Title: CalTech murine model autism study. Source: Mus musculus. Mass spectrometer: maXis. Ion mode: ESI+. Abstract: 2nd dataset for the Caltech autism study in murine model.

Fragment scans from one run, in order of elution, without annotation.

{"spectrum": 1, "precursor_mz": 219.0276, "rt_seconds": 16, "ms2": [[219.0263,100],[156.8821,18],[161.0295,5],[158.8818,5],[177.0019,3],[202.0934,3],[195.0213,3]]}

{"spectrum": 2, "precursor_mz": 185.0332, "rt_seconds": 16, "ms2": [[185.0349,100],[167.0225,12],[179.0429,11],[143.0133,8],[167.9827,8],[86.0970,8],[103.0105,8],[125.0182,8],[122.0602,8],[156.1556,7],[166.0043,5],[180.0462,5],[124.9395,5],[169.0017,5],[166.9941,5],[126.0221,4]]}

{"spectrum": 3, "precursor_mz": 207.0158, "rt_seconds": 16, "ms2": [[207.0150,100],[146.9834,65],[104.0714,43],[86.1007,24],[122.9215,19],[147.9949,14],[179.0541,14],[138.9633,13],[148.0617,11],[104.0439,10],[132.0784,9],[165.9614,8]]}

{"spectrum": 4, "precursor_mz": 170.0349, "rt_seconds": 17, "ms2": [[170.0343,100],[152.0298,29],[151.0509,15],[152.0703,4],[129.0182,3],[98.9834,3],[120.9987,3],[153.0345,2],[158.9689,2],[96.0686,2],[167.8755,1]]}

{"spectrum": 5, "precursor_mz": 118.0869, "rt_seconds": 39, "ms2": [[118.0882,100],[116.9763,12],[118.1212,6],[118.0458,4]]}

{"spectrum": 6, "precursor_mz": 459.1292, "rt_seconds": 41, "ms2": [[148.0602,100],[305.1010,76],[231.0449,54],[307.0836,30],[130.0517,28],[177.0335,25],[158.0471,22],[355.0783,19],[84.0460,13],[359.0299,12],[386.9782,11],[149.0657,11],[211.0291,10],[308.0705,10],[102.0557,10],[195.0727,10],[131.0444,9],[288.0634,9]]}

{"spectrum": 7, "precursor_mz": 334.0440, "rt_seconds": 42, "ms2": [[130.0483,100],[84.0435,98],[334.0417,67],[290.9571,64],[170.0256,60],[224.9786,45],[332.0953,44],[129.9468,40],[204.9695,40],[310.0172,40],[285.8923,38],[282.0893,38],[252.9930,36],[259.9958,33],[80.0507,32],[193.0613,31],[215.9396,30],[253.9023,30]]}

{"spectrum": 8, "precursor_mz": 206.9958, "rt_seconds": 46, "ms2": [[206.9965,100],[164.0340,18],[164.9843,17],[150.9813,12],[176.9838,10],[184.9786,10],[159.0788,9],[118.0473,8],[130.9495,8],[159.9772,8],[116.9867,7],[161.0118,7],[191.0659,7],[116.9635,7],[132.9631,7],[165.9949,7],[146.9688,6],[166.9795,6]]}

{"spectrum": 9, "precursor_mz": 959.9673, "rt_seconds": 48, "ms2": [[959.9749,100],[957.9637,14],[728.0130,11],[523.8871,11],[632.9189,10],[97.0293,10],[449.9393,10],[799.0974,9],[824.3286,8],[182.9375,7],[450.9925,7],[759.3328,7],[937.0598,7],[792.3382,7],[556.4155,6],[752.5357,6],[500.7501,6],[686.8307,6]]}

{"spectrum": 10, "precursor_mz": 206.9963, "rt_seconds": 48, "ms2": [[206.9956,100],[179.0204,20],[142.9528,18],[174.9800,14],[153.0881,12],[164.9859,11],[131.9732,10],[150.9714,10],[132.9603,10],[183.0279,10],[123.9644,9],[128.9648,9],[182.9897,9],[158.9743,8],[102.9433,8],[151.9643,8],[201.9339,8],[162.9671,7]]}

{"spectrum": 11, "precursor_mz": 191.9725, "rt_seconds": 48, "ms2": [[132.9588,100],[136.0593,80],[170.0662,61],[191.9724,55],[150.9707,49],[162.9665,45],[164.9833,29],[146.0269,28],[174.9775,25],[102.9726,23],[134.9795,23],[173.9818,19],[84.9629,17],[74.9478,16],[172.9377,15],[148.9729,14],[149.9596,14],[119.0026,14]]}

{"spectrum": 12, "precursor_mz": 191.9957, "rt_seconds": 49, "ms2": [[170.0669,100],[136.0629,51],[162.9721,30],[132.9576,30],[164.9883,21],[164.0286,17],[146.0320,16],[150.9678,15],[100.9904,12],[132.9836,12],[164.9064,12],[174.0566,12],[156.0272,11],[141.9529,11],[142.9586,11],[144.9593,11],[131.0041,9],[169.9909,9]]}

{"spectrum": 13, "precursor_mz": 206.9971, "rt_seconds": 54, "ms2": [[206.9953,100],[164.9801,37],[176.9821,23],[181.0934,15],[115.0345,15],[128.0985,14],[147.0844,13],[116.9596,11],[134.9713,11],[144.9800,11],[146.9572,11],[196.0127,11],[162.9652,11],[189.1653,11],[113.9629,10],[180.0094,10],[132.9575,10],[178.9649,9]]}

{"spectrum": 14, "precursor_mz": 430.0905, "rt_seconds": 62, "ms2": [[137.0470,100],[327.0037,48],[345.0120,29],[208.9760,26],[298.0452,25],[232.0285,21],[328.0085,17],[269.0862,11],[138.0521,11],[329.0076,6],[97.0284,6],[139.0577,6],[235.0115,6],[292.9927,6],[236.9644,6],[250.9787,6],[343.0228,6],[193.0056,5]]}

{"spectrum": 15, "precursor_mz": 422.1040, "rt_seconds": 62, "ms2": [[224.0404,100],[290.0566,97],[137.0465,88],[356.0810,86],[329.0385,57],[250.9848,41],[311.0366,38],[330.0442,32],[193.0126,29],[174.9963,25],[226.9902,25],[225.0412,21],[159.0283,20],[422.1005,19],[206.7701,18],[85.0271,15],[383.0380,15],[97.1022,15]]}

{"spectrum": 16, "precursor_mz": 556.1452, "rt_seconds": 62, "ms2": [[291.0713,100],[422.1026,41],[224.0405,35],[159.0281,35],[152.0581,31],[329.0423,30],[137.0470,25],[356.0789,24],[311.0300,16],[269.0886,14],[423.1071,13],[357.0914,12],[290.0623,10],[292.0731,10],[285.1000,9],[284.0956,9],[153.0511,8],[193.0022,7]]}

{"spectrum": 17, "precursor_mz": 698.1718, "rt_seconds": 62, "ms2": [[137.0477,100],[269.0870,55],[345.0161,53],[327.0031,47],[430.0883,25],[459.0529,22],[341.0140,16],[564.1273,15],[347.0071,14],[591.0838,14],[563.6614,12],[329.0463,12],[298.0457,11],[329.0040,10],[344.0536,10],[460.9095,10],[589.1105,9],[208.9739,9]]}

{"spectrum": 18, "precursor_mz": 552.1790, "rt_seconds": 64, "ms2": [[152.0577,100],[284.0989,67],[422.1007,25],[137.0460,18],[224.0427,14],[329.0429,13],[311.0363,12],[153.0593,10],[193.0023,6],[289.9634,4],[135.0338,3]]}

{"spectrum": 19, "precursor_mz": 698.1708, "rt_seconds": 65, "ms2": [[137.0472,100],[327.0045,73],[269.0898,39],[430.0912,27],[459.0458,14],[325.0091,13],[232.0236,11],[345.0134,11],[138.0505,9],[564.1329,9],[591.0917,8],[208.9750,7],[593.0967,7],[343.0240,7],[589.0948,7],[477.0627,7],[341.0199,6],[298.0403,6]]}

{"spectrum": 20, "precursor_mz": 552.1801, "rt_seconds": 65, "ms2": [[152.0575,100],[284.0973,52],[153.0611,15],[137.0464,13],[422.1064,12],[356.0873,9],[224.0442,7],[193.0048,6],[135.0341,4],[290.0625,4],[285.0962,4],[311.0326,3]]}

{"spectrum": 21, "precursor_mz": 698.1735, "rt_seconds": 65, "ms2": [[137.0463,100],[269.0889,43],[327.0069,28],[430.0831,22],[345.0171,21],[591.0900,20],[270.0924,12],[564.1337,11],[152.0566,9],[329.0441,8],[459.0518,8],[328.0010,7],[298.0672,7],[592.0986,7],[564.6407,6],[115.0336,5],[136.0054,5],[216.2505,5]]}

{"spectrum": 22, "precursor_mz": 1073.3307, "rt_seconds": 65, "ms2": [[137.0466,100],[537.1700,74],[269.0871,66],[538.1749,20],[270.0902,7],[138.0481,5]]}

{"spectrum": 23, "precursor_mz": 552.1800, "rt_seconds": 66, "ms2": [[152.0572,100],[284.1008,66],[422.1003,15],[356.0843,9],[329.0392,8],[153.0577,8],[137.0445,8],[224.0410,6],[311.0288,6],[135.0299,5],[290.0556,4]]}

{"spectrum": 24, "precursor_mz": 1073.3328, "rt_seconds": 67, "ms2": [[137.0469,100],[537.1697,79],[269.0884,55],[538.1677,24],[138.0396,7],[539.1703,6]]}

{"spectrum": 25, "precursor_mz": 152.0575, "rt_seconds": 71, "ms2": [[152.0583,100],[132.9615,14],[89.0612,12],[135.0303,9],[133.9584,6],[106.9664,3]]}

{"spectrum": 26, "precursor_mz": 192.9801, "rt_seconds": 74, "ms2": [[192.9786,100],[164.9872,49],[132.9572,31],[150.9655,23],[174.9898,23],[174.9638,19],[164.0292,17],[183.0210,17],[128.9853,15],[98.9825,13],[168.9804,12],[152.9680,12],[156.9705,11],[107.0672,10],[129.9696,10],[148.9865,10],[180.0191,10],[128.0508,9]]}

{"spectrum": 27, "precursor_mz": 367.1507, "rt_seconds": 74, "ms2": [[367.1476,100],[230.0850,64],[144.0807,43],[156.0833,41],[332.1186,29],[184.0750,23],[188.0684,20],[160.0795,17],[139.1112,17],[294.1334,17],[349.1329,15],[190.9931,14],[198.0353,14],[248.0065,14],[272.1181,14],[277.0435,14],[232.1426,13],[281.0324,13]]}

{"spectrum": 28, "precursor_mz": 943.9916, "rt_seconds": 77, "ms2": [[943.9933,100],[359.9556,4],[366.9536,3],[206.0880,3],[750.7976,3],[777.1981,3],[723.7498,2],[797.5333,2],[879.7695,2],[753.9156,2],[863.0523,2],[674.8474,2],[247.9351,2],[496.9494,2],[862.3868,2],[561.6610,2],[738.1691,2],[869.0439,2]]}

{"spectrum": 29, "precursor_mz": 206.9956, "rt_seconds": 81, "ms2": [[206.9961,100],[164.9847,30],[132.9586,29],[118.9540,14],[146.9725,13],[156.9745,13],[178.9667,13],[151.9740,11],[85.0304,11],[146.9927,11],[189.0124,10],[142.9543,10],[178.9903,10],[120.9601,10],[170.0682,10],[177.9963,10],[179.0254,9],[182.9976,9]]}

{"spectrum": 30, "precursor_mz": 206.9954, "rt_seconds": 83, "ms2": [[206.9962,100],[164.9827,22],[116.9685,16],[98.9812,14],[176.9828,11],[146.9779,10],[188.9811,10],[136.9310,10],[183.0203,9],[119.0148,8],[163.0230,8],[183.0990,8],[196.9688,8],[181.0312,7],[182.9881,7],[197.0007,7],[121.0652,6],[179.9571,6]]}
